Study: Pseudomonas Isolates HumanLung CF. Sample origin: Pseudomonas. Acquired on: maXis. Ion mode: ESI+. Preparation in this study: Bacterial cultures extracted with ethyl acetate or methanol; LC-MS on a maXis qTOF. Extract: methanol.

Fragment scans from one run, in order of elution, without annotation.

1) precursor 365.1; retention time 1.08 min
very strong: 365.1 | medium: 365.2, 136.1, 329.5, 227.1, 289.0, 133.0, 234.0, 365.0, 301.1, 99.1, 217.1, 304.1, 339.1, 262.1, 355.6, 219.1, 327.7, 332.8, 139.6, 229.0, 327.0, 69.8, 182.1, 353.7, 130.0, 207.0, 229.6

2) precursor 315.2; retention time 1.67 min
very strong: 315.2 | medium: 229.5, 182.3, 252.9, 158.1, 312.8, 157.1, 116.5, 256.1, 297.2, 310.2, 185.1, 315.1, 56.4, 253.6, 263.2, 279.1, 287.7, 183.2, 116.0, 190.2, 248.0, 298.0, 223.1, 299.5, 300.7, 178.0, 180.7

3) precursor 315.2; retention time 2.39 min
very strong: 315.2 | medium: 233.5, 199.9, 205.1, 288.1, 226.9, 277.9, 301.2, 255.1, 278.9, 215.6, 222.2, 250.4, 313.2, 97.3, 177.0, 81.8, 201.1, 274.0, 279.0, 142.1, 272.1, 295.1, 133.1, 220.0, 230.9, 232.9, 285.9

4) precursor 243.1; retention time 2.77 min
very strong: 243.1 | strong: 198.1 | medium: 172.1, 216.1, 203.1, 173.1, 200.1, 170.1, 241.2, 195.1, 187.6, 154.9, 185.1, 174.0, 200.1, 211.8, 130.1, 218.6, 225.1, 168.6, 220.6, 134.4, 199.1, 173.0, 198.2, 191.0, 216.1, 168.5

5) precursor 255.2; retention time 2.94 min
very strong: 255.2 | medium: 253.1, 253.2, 240.2, 253.1, 227.2, 186.9, 179.1, 195.5, 204.0, 212.2, 234.4, 215.0, 252.2, 88.4, 196.1, 59.4, 167.1, 199.1, 239.1, 136.0, 173.1, 246.4, 102.1, 222.6 | weak: 109.2, 161.1, 251.2

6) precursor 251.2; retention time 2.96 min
very strong: 251.2 | medium: 249.2, 147.9, 167.0, 189.3, 163.1, 201.2, 233.1, 174.0, 90.3, 184.4, 189.1, 213.1, 212.0, 217.2, 199.1, 170.8, 55.7, 94.5, 133.1, 161.1, 218.7, 154.9, 251.2, 174.9, 249.1, 156.5, 216.0

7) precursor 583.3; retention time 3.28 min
very strong: 583.3 | medium: 568.2, 482.2, 402.2, 343.1, 280.1, 509.2, 553.2, 523.2, 260.1, 356.2, 472.5, 460.2, 344.2, 366.2, 463.2, 122.9, 204.1, 320.2, 435.9, 304.1, 319.1, 390.2, 508.2, 375.6, 489.4, 200.0, 263.1

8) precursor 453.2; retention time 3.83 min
very strong: 311.3 | strong: 312.3, 453.2 | weak: 280.3

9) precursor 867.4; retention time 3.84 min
very strong: 453.2 | strong: 454.2 | medium: 455.2, 452.3, 311.3

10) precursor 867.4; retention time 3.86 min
very strong: 453.2 | strong: 454.2 | medium: 455.2

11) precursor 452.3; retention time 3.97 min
very strong: 311.3, 434.3 | strong: 312.3, 452.3, 216.1 | medium: 280.3, 435.3, 391.2, 414.0, 238.2, 342.7, 362.8, 358.1, 392.2, 199.0, 399.0, 263.8, 393.9, 313.3, 387.9, 124.0, 306.9, 378.9, 216.7, 305.4, 315.0, 329.2, 413.3

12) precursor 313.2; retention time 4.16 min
very strong: 313.2 | strong: 268.2, 284.1, 265.1, 281.6, 64.4, 293.1, 57.8, 301.1, 99.0, 293.7, 310.5, 311.2, 99.8, 285.8, 159.1, 148.7, 311.2, 130.1, 172.9, 305.5, 311.1, 135.0, 177.1, 253.4, 135.1, 238.2, 271.3

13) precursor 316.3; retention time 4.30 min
very strong: 316.3 | medium: 316.2, 298.3, 149.1, 249.7, 314.2, 113.5, 94.3, 283.7, 314.5, 274.1, 158.9, 241.2, 255.2, 192.7 | weak: 239.0, 257.2, 259.1, 113.7, 208.6, 228.9, 258.8, 275.1, 296.9, 299.3, 144.2, 281.2, 160.3

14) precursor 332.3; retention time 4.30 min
very strong: 332.3 | medium: 284.3, 275.2, 299.1, 138.5, 254.3, 119.1, 313.2, 332.5, 113.6, 89.8, 296.4, 214.1, 318.9 | weak: 285.3, 156.9, 189.1, 332.4, 201.1, 234.9, 248.9

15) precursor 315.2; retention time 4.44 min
very strong: 315.2 | medium: 313.2, 315.2, 315.1, 256.9, 166.1, 221.4, 266.9, 315.1, 186.9, 248.9, 158.1, 186.1, 208.7, 110.6, 267.9, 60.9, 184.1, 271.0, 174.8, 202.9, 206.1, 309.9, 309.5, 277.0, 280.2, 208.0, 259.7

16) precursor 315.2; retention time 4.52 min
very strong: 315.2 | medium: 313.2, 237.3, 73.1, 136.0, 226.0, 215.5, 292.9, 160.3, 151.2, 236.6, 111.0, 267.0, 298.9, 254.2, 296.3, 180.3, 187.0, 189.1, 131.4, 173.8, 313.2, 177.8, 144.0, 207.3, 276.9, 281.0, 312.1

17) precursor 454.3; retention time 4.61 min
very strong: 313.3 | strong: 314.3 | medium: 454.3, 315.3, 134.5, 282.3, 341.2, 262.9, 227.0, 446.0, 384.6, 385.9, 129.6, 252.5, 71.3, 369.9, 391.9, 300.7, 288.8, 275.6, 452.3, 123.1, 194.3, 256.7, 294.0, 311.3, 315.2, 388.1

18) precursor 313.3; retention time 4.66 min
very strong: 313.2, 311.2, 313.3 | strong: 285.1, 59.0, 313.4, 251.2, 240.4, 251.5, 256.3, 183.0, 211.6, 291.1, 183.2, 244.5, 244.3, 257.2, 296.3, 96.8, 146.0, 251.2 | medium: 311.2, 311.4, 313.2, 118.1, 282.0, 313.1, 271.1

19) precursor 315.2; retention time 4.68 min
very strong: 315.2 | medium: 313.2, 313.2, 136.5, 252.5, 177.5, 306.5, 251.1, 251.9, 92.7, 285.0, 124.4, 204.2, 315.1, 106.1, 122.9, 83.9, 242.5, 246.0, 134.8, 184.2, 315.2, 315.3, 285.9, 151.1, 178.1, 158.2, 278.0

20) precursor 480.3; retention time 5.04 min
very strong: 339.3 | medium: 340.3, 309.3, 175.0, 352.6, 159.6, 351.1, 237.5, 285.1, 399.3, 361.9 | weak: 323.2, 339.4, 330.2, 341.3, 480.3, 216.1, 328.5, 91.3, 266.3, 334.9, 338.3

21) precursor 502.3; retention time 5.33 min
very strong: 502.3 | medium: 459.2, 339.3, 121.0, 441.2 | weak: 492.6, 195.0, 381.3, 266.0, 339.3, 458.9, 460.3, 364.9, 309.9, 351.1, 484.3, 134.0, 218.4, 454.6, 423.4, 497.3, 258.8, 428.7, 69.3, 436.5, 261.6, 341.3, 374.1

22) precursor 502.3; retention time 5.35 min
very strong: 502.3 | medium: 459.2, 441.2, 339.3, 460.3, 442.3 | weak: 461.3, 340.3, 379.3, 445.3, 345.0, 379.8, 147.0, 342.8, 361.3, 121.0, 172.9, 197.6, 456.0, 452.1, 97.1, 457.2, 99.4, 146.0, 328.8, 433.0, 346.1, 156.1

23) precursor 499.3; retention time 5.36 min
very strong: 459.3, 339.3 | strong: 460.2, 121.0, 151.1, 499.3, 475.2 | medium: 195.0, 446.3, 456.6, 442.2, 223.0, 443.2, 356.0, 177.0, 294.6, 146.0, 497.4, 101.1, 340.3, 383.1, 282.7, 163.1, 268.8, 313.0, 353.2, 114.3, 441.2

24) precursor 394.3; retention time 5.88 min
very strong: 394.3 | medium: 394.2, 394.0, 140.1, 276.9, 351.1, 211.1, 371.9, 274.1, 161.9, 124.6, 274.9, 306.9, 237.0, 323.9, 392.4, 138.4, 279.2, 288.9, 223.1, 223.2, 323.9, 392.3, 130.0, 264.5, 140.8, 203.1, 370.2

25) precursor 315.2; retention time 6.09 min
very strong: 315.2 | medium: 313.3, 143.9, 236.1, 165.1, 313.2, 315.1, 283.3, 303.8, 142.1, 298.8, 315.3, 257.2, 260.1, 247.4, 277.0, 315.1, 121.6, 214.9, 106.4, 173.6, 186.6, 187.1, 149.1, 186.2, 273.0, 214.8, 236.9

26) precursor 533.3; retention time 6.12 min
very strong: 533.3 | strong: 531.3 | medium: 339.3, 399.5, 344.0, 533.4, 178.5, 480.5, 474.0, 177.0, 330.9, 444.9, 531.4, 193.0, 254.0, 333.0, 175.0, 481.1, 175.1, 381.9, 288.8, 420.0, 440.6, 269.0, 258.2, 332.9, 363.2, 427.0

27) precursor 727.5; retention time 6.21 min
very strong: 727.5 | medium: 86.2, 670.9, 541.0, 727.6, 135.0, 226.9, 655.8, 660.8, 689.8, 685.4, 312.3, 316.2, 280.3, 714.8, 468.9, 629.0, 724.5, 725.5 | weak: 365.6, 458.9, 533.3, 722.5, 490.4, 570.8, 589.5, 618.1, 618.9

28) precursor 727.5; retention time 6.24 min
very strong: 727.5 | medium: 589.5, 335.1, 601.3, 723.5, 562.8, 330.2, 725.5 | weak: 272.0, 576.8, 667.5, 459.0, 360.9, 377.9, 164.0, 503.0, 663.4, 674.4, 695.0, 705.9, 727.3

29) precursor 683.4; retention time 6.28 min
very strong: 683.4 | weak: 509.9, 577.3, 229.1, 364.1, 216.1, 301.1, 639.1, 269.0, 538.4, 596.9, 479.9, 663.0, 683.3, 446.2, 588.9, 377.2, 586.2, 227.0, 264.9, 670.8, 247.2, 573.0, 664.5, 683.4, 271.1, 679.5, 214.1

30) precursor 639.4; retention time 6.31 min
very strong: 639.4 | medium: 513.3, 596.7, 635.4 | weak: 376.2, 639.3, 553.3, 199.1, 471.9, 292.3, 616.4, 637.2, 637.4, 355.4, 637.8, 371.2, 557.4, 466.4, 472.4, 570.8, 630.5, 636.5, 167.1, 595.3, 108.0, 160.4, 290.4, 471.0

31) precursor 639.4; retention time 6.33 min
very strong: 639.4 | weak: 227.0, 250.2, 547.4, 274.1, 128.0, 246.1, 424.4, 549.3, 479.8, 463.3, 576.7, 579.9, 637.3, 95.0, 599.1, 577.6, 581.2, 590.2, 522.3, 513.3, 551.1, 326.9, 438.1, 563.9, 261.9, 359.9, 387.0

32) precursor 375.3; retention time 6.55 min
very strong: 375.3 | medium: 372.7, 374.9, 350.0, 209.4, 375.4, 372.3, 367.6, 282.5, 164.1, 305.6, 317.2, 372.6, 316.4, 373.2, 205.9, 147.1, 217.2, 341.4, 354.6, 294.0, 283.3, 248.6, 262.2, 133.0, 233.1, 309.2, 327.4

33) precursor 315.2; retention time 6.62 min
very strong: 315.2 | medium: 313.2, 276.9, 194.9, 182.2, 289.3, 305.0 | weak: 197.0, 247.2, 188.1, 232.9, 180.0, 313.3, 315.2, 100.7, 253.2, 261.1, 230.9, 292.1, 297.3, 45.2, 286.4, 255.1, 209.9, 292.0, 315.1, 125.5, 284.0

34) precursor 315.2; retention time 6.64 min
very strong: 315.2 | medium: 46.3, 194.6, 315.2, 220.6, 258.9, 279.1, 315.3, 91.1, 123.4, 144.6, 145.7, 120.0, 160.1, 275.9, 151.3, 171.1, 207.1, 233.1, 303.9, 61.9, 219.0, 285.2, 78.1, 98.6, 142.6, 211.2, 225.8

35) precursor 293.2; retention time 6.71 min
very strong: 293.2, 160.1, 293.2 | strong: 273.2 | medium: 219.9, 261.9, 169.9, 140.1, 141.1, 236.8, 149.8, 161.1, 274.9, 102.1, 73.9, 251.2, 99.0, 124.9, 235.6, 240.0, 49.0, 84.5, 110.8, 157.1, 181.0, 222.8, 142.1, 149.0

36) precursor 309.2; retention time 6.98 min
very strong: 309.2 | medium: 309.1, 187.1, 189.5, 222.2, 161.0, 271.2 | weak: 149.6, 296.6, 251.1, 67.9, 200.5, 247.1, 272.4, 271.3, 136.0, 187.3, 239.2, 240.9, 220.1, 242.9, 286.9, 161.1, 273.9, 306.2, 307.2, 109.1, 179.2

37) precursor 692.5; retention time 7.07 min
very strong: 551.5 | strong: 552.5, 692.5, 123.1 | medium: 592.6, 566.3, 314.3, 454.3, 553.5, 226.9, 554.5, 239.2, 428.8, 350.3, 556.8, 549.5, 74.6, 168.0, 458.0, 552.8, 637.0, 689.3, 159.0, 220.9, 690.4, 72.4, 141.2, 287.9

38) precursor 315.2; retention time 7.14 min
very strong: 315.2 | medium: 313.2, 315.1, 315.3, 219.9, 288.4, 148.3, 203.1, 273.7, 288.2, 230.0, 274.0, 257.2, 299.3, 149.5, 248.9, 272.9 | weak: 271.1, 313.4, 51.4, 153.1, 166.3, 214.9, 312.3, 225.2, 235.0, 291.0, 313.2

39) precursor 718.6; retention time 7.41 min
very strong: 577.5 | strong: 578.5, 718.5 | medium: 579.5, 714.5, 576.5, 282.3 | weak: 715.5, 339.3, 580.5, 308.3, 462.3, 469.5, 480.1, 575.5, 716.5, 310.0, 543.9, 265.2

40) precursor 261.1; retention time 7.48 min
very strong: 261.1 | medium: 259.1, 145.0, 203.1, 144.0, 175.7, 118.8, 85.3, 239.3, 171.1, 191.8, 234.6, 254.8, 106.2, 47.0, 176.1, 199.1, 252.6, 259.1, 188.1, 191.1, 133.0, 260.8, 230.9, 76.1

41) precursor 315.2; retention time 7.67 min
very strong: 315.2 | medium: 313.2, 315.1, 133.4, 161.1, 315.0, 122.3, 163.1, 181.2, 179.0, 146.7, 203.0, 60.1, 315.2, 92.5, 213.2, 167.0, 256.9, 272.9, 218.1 | weak: 294.2, 144.3, 149.1, 152.6, 250.9, 184.8

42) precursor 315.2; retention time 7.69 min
very strong: 315.2 | medium: 313.2, 315.1, 139.0, 239.1, 175.0, 300.6, 268.1, 131.7, 180.0, 220.0, 178.1, 313.1, 158.0, 184.7, 207.2, 214.9, 312.4, 84.5, 209.2 | weak: 229.7, 315.2, 315.5, 228.6, 256.3, 315.3, 232.9

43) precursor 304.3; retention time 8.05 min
very strong: 304.3 | medium: 156.9, 199.7, 297.1, 188.8, 267.6, 241.0, 291.5, 111.1, 285.2, 129.0 | weak: 220.0, 52.5, 263.9, 160.1, 235.9, 302.1, 117.5, 170.0, 299.3

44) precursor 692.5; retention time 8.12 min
very strong: 551.5 | strong: 692.5, 552.5 | medium: 282.3, 553.5 | weak: 239.2, 554.5, 549.5

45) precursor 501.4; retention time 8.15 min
very strong: 501.4 | medium: 459.3, 415.2, 435.7, 378.7, 448.2, 174.0, 425.7, 498.8, 434.2, 265.2, 317.1, 364.9, 191.1, 261.6, 343.0, 438.2, 487.1, 499.4, 373.1, 388.8, 442.9, 499.3, 366.8, 501.3, 87.9, 99.0, 227.0

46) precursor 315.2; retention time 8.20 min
very strong: 315.2 | medium: 315.1, 315.2, 291.0, 225.1, 284.9, 313.3, 126.0, 275.5, 166.6, 301.4, 137.2, 166.5, 272.3, 313.2, 112.5 | weak: 230.2, 296.3, 296.3, 162.3, 220.7, 57.9, 262.9, 306.4, 115.0, 310.7, 315.3, 188.9

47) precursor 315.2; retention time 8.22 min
very strong: 315.2 | medium: 313.2, 315.1, 313.2, 315.2, 219.7, 51.8, 239.2, 189.7, 246.1, 257.2, 281.4, 293.9 | weak: 213.2, 82.1, 275.2, 297.3, 312.9, 196.7, 270.1, 269.0, 77.2, 109.5, 149.1, 179.8, 212.0, 163.0, 230.9

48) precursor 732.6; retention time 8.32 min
very strong: 184.1 | strong: 732.6 | medium: 185.1, 301.3, 78.0, 60.8, 183.9, 49.7, 140.2, 694.9, 158.1, 106.1, 137.6, 89.0, 182.1, 163.3, 343.1, 183.1, 321.1, 155.0, 490.4 | weak: 137.1, 144.0, 168.0, 379.3, 181.1, 150.9, 186.1

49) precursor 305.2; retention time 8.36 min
very strong: 305.2 | medium: 273.3, 112.1, 83.7, 196.9, 265.2, 270.3, 60.6, 305.1, 176.0, 272.2, 273.2, 242.9, 230.9, 305.2, 201.1, 277.0, 245.9, 111.5, 130.0, 303.1, 205.2, 167.4, 280.1, 291.3, 267.5, 305.2, 303.1

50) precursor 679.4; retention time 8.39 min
very strong: 679.4 | medium: 677.4, 663.4, 159.0, 665.4, 430.9, 383.2, 247.2, 509.2, 188.6, 477.8, 407.0, 365.2, 588.0, 607.4, 407.0, 474.9, 616.9, 635.6, 569.3, 135.0, 315.1, 324.2, 350.3, 379.3, 472.9, 495.3, 572.0

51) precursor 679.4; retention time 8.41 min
very strong: 679.4 | medium: 200.9, 650.9, 663.4, 378.6, 323.0, 433.4, 147.0, 270.9, 486.9, 564.8, 650.4, 104.1, 599.4, 676.5, 159.0, 166.1, 506.4, 616.2, 476.1, 677.4, 419.3, 404.0, 615.1, 129.0, 404.9, 203.1, 295.0
